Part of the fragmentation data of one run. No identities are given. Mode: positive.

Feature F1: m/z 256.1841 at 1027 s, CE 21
256.1840|100,194.0093|4,125.1072|1

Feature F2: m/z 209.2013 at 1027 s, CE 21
209.2010|100,149.0233|4,167.0338|1

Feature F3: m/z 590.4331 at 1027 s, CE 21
102.1278|100,160.9237|38,177.9274|37,
352.2104|33,297.9643|32,187.9850|31

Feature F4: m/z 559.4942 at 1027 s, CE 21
475.3981|100,517.4454|73,64.9774|68,
382.8449|56,459.3906|54,183.8297|52,
142.8560|52,230.8344|51

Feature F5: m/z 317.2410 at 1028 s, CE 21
102.1276|100,136.8877|9,262.2629|9,
193.9156|9,200.0983|9,274.7959|9,
81.9543|9,161.9350|9,235.7539|8,
240.7948|8

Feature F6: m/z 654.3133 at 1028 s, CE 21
88.1121|100,187.9297|20,248.1133|18,
167.0972|18,589.1895|17,598.7048|16

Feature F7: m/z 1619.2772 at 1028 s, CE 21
568.0735|100,750.5642|92,634.9512|85,
156.2213|84,239.4299|82,251.4861|80,
322.9439|72

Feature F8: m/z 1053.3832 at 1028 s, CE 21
168.9066|100,127.0579|98,451.3772|96,
710.1423|95,232.8990|92

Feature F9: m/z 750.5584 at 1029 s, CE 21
88.1120|100,750.5582|58

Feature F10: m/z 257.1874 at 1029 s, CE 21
257.1875|100,195.0127|3,194.0093|1

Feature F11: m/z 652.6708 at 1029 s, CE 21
88.1120|100,652.6706|37,565.5631|10,
454.3935|8,164.0658|7,97.9408|7,
202.8657|7,111.8676|7,276.7892|7,
338.1836|7

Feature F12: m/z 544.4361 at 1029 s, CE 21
227.0845|100,330.2863|95,64.9774|88,
396.7826|83,110.8943|83,379.6896|80,
195.1380|80,163.0156|72,87.9848|69

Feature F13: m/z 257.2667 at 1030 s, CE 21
257.2668|100,195.0126|3,196.0054|1,
187.9700|1,95.8700|1,194.0094|1,
145.9917|1

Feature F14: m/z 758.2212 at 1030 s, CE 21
758.2216|100,299.0619|26,429.0879|15,
359.0291|14,281.0515|14,355.0699|11,
503.1069|11,149.0451|10,415.0364|9,
221.0836|7

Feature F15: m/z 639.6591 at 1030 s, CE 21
102.1277|100,639.6581|28,103.1312|16,
156.9730|13,435.1932|13,97.0180|12,
180.8060|12,80.9621|12

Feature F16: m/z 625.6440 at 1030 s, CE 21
88.1120|100,625.6388|53,513.2560|25,
566.5683|18,298.9951|12,153.1845|12,
376.2388|12,286.2917|12,171.2193|12,
407.7557|12

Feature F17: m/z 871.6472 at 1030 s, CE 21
209.2013|100,755.2558|15,141.9668|12,
98.9748|12,253.1754|12,469.5297|11

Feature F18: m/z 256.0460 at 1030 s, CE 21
256.0460|100,194.0091|67,125.1076|10,
88.0757|9

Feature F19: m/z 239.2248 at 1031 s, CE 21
102.1276|100,87.8783|7,200.7910|6,
66.0291|5

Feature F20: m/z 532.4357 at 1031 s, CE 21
142.1227|100,480.5477|29,499.2161|28,
380.3424|24

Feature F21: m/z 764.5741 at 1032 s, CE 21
102.1276|100,764.5735|36

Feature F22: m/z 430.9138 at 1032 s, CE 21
158.9640|100,430.9142|16,64.9774|15,
60.0808|10,385.7751|4,282.1948|4,
69.9167|4,87.0559|4

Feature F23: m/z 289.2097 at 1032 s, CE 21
88.1120|100,52.4035|13,71.8494|13,
72.2685|13,87.1484|13,79.7520|12,
182.9215|12,218.3543|12,54.7578|12,
58.3992|11

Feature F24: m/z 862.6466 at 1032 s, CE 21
200.2012|100,862.6464|25,112.0642|20,
162.1346|18,425.0050|18,328.2795|17,
185.0854|15

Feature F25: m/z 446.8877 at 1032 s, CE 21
174.9378|100,73.0269|77,149.0234|73,
438.9782|72,443.3508|68,66.0761|68,
157.0420|66,349.0337|65,147.0695|60

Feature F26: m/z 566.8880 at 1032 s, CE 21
328.3416|100,283.2823|94,311.3139|91,
158.9643|79,299.3056|72,310.3103|68,
327.3378|65,300.3083|64,430.9139|63,
282.2791|61

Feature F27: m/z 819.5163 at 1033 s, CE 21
156.1746|100,429.2408|58,405.6925|54,
87.9894|52,176.1532|50,136.0667|48,
213.1934|47,151.0907|47,92.9591|45,
200.8562|42

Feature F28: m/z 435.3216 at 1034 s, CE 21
435.3268|100,175.1392|45,264.0174|38,
80.1021|33,262.8755|32

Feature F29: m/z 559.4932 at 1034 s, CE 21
170.1540|100,158.9647|72,246.9023|66,
161.8342|60,336.2050|55,443.4842|54,
359.3321|54,132.9482|50

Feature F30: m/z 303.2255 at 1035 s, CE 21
102.1277|100,73.5318|8,195.6579|8,
212.6983|7,51.7150|7,66.1694|7,
104.3266|7,185.7189|7,83.7595|7

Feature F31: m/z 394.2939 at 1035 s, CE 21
209.1172|100,150.0269|64,394.2976|48,
149.0232|47,215.2745|47,353.9724|46,
62.0291|46,153.1056|43,136.0402|41,
195.1215|40

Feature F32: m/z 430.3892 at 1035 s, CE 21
158.9639|100,430.3862|16,60.0808|13,
64.9775|11,360.0297|9,84.0684|8,
426.9771|6,124.8549|5

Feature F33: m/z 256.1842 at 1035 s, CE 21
256.1840|100,194.0092|4,88.0756|1,
125.1072|1

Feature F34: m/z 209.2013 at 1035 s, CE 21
209.2010|100,149.0232|4,167.0338|1

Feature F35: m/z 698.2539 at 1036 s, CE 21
698.2549|100,221.0844|39,295.1021|37,
225.0429|34,369.1224|34,102.1277|24,
239.0949|21,686.6758|21,130.0185|20,
119.8363|19

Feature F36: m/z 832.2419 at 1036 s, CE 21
832.2392|100,355.0698|63,299.0616|22,
221.0839|12,429.0880|12,415.0358|9,
149.0452|9,225.0434|9,281.0497|9,
300.1436|7

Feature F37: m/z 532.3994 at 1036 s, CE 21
142.1227|100,532.3946|31,455.5121|28,
224.1358|27,470.3719|27,74.8852|23

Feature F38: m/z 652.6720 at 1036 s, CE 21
88.1120|100,104.0124|16,387.7806|15,
124.9219|14,258.7202|14,315.1008|14,
276.9255|14,138.8196|13,75.0283|13

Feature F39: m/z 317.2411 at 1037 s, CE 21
102.1276|100,217.9679|10,62.8885|9,
95.0170|9

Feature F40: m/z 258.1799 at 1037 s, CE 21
258.1790|100,196.0053|13

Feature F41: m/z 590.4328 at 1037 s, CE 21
102.1278|100,590.4324|32,69.9781|14,
73.0922|14,311.0669|12

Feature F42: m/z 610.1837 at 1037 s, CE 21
610.1831|100,355.0695|92,221.0842|24,
537.5302|16,239.0950|14,312.8857|12,
299.3053|12,152.1495|12,285.0108|11,
369.8080|11

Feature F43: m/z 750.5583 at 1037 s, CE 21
88.1120|100,750.5582|56

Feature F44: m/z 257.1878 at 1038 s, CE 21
257.1876|100,195.0124|3,196.0054|1,
130.1369|1,229.9298|1,111.9301|1,
150.0579|1,102.0317|1

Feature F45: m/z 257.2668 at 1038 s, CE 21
257.2668|100,195.0127|3,196.0057|1,
233.9182|1,149.9352|1

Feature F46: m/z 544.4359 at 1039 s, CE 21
227.0835|100,359.1411|73,158.9646|64,
334.9803|60,100.9566|59,61.9179|53

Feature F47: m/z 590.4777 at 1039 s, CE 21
102.1278|100,62.9008|14,396.2638|13,
105.9434|13

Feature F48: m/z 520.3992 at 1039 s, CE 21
141.8593|100,102.1276|99,68.6694|85,
55.6587|81,167.7351|78

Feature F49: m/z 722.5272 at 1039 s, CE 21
722.5262|100,663.4529|27,607.3922|23,
551.3274|23,495.2663|9,418.6570|3,
92.9363|3,664.4562|3,363.0241|2,
351.1195|2

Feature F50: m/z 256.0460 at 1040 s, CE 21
256.0460|100,194.0092|62,125.1072|8,
88.0756|7

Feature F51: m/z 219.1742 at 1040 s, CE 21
219.1743|100,102.0087|3,86.9268|2,
65.8989|2,86.9520|2,109.9132|2,
54.9596|2,128.1457|2,105.9202|2,
89.8865|2

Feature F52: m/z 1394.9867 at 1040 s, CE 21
961.6509|100,1023.9225|89,567.0116|88,
460.5286|87,729.6310|86,1309.5736|84,
630.1089|81

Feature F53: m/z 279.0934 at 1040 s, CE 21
149.0233|100,167.0339|41,279.0933|13,
71.0855|8,57.0699|5

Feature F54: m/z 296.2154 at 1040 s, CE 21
296.2155|100,207.1856|45,125.1073|21

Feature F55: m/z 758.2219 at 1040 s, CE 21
758.2215|100,299.0616|20,281.0511|17,
359.0287|12,429.0883|11,415.0361|11,
355.0698|10,503.1064|9,341.0176|6,
221.0845|6

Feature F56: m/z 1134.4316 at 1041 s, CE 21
310.0068|100,794.1014|98,219.8834|93,
268.7885|91,184.0780|86,160.0620|77,
137.9019|74,189.2292|72

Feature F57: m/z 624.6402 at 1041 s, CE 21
88.1120|100,513.2552|46,566.5680|20,
467.9476|19,129.8308|15

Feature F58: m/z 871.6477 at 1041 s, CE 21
209.2011|100,871.6371|15,218.9484|14,
253.7993|13,761.7759|12

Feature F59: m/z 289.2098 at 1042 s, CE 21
88.1121|100,202.0656|13,53.0700|10,
156.1758|10,248.0926|9,191.8277|9,
272.7996|9

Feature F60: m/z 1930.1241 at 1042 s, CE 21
531.6219|100,1390.9617|86,525.0607|85,
243.8502|80

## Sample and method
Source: Homo sapiens; human cytomegalovirus
Instrument: Thermo Orbitrap Exploris 240
Study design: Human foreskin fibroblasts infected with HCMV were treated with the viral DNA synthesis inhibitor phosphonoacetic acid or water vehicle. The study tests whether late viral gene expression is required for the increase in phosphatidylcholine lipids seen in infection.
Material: cultured primary fibroblast cells
Method: positive mode, reversed phase C18
Treatment: HCMV infection with vehicle (water)
Strain: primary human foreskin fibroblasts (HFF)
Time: 72 hours post infection
Title: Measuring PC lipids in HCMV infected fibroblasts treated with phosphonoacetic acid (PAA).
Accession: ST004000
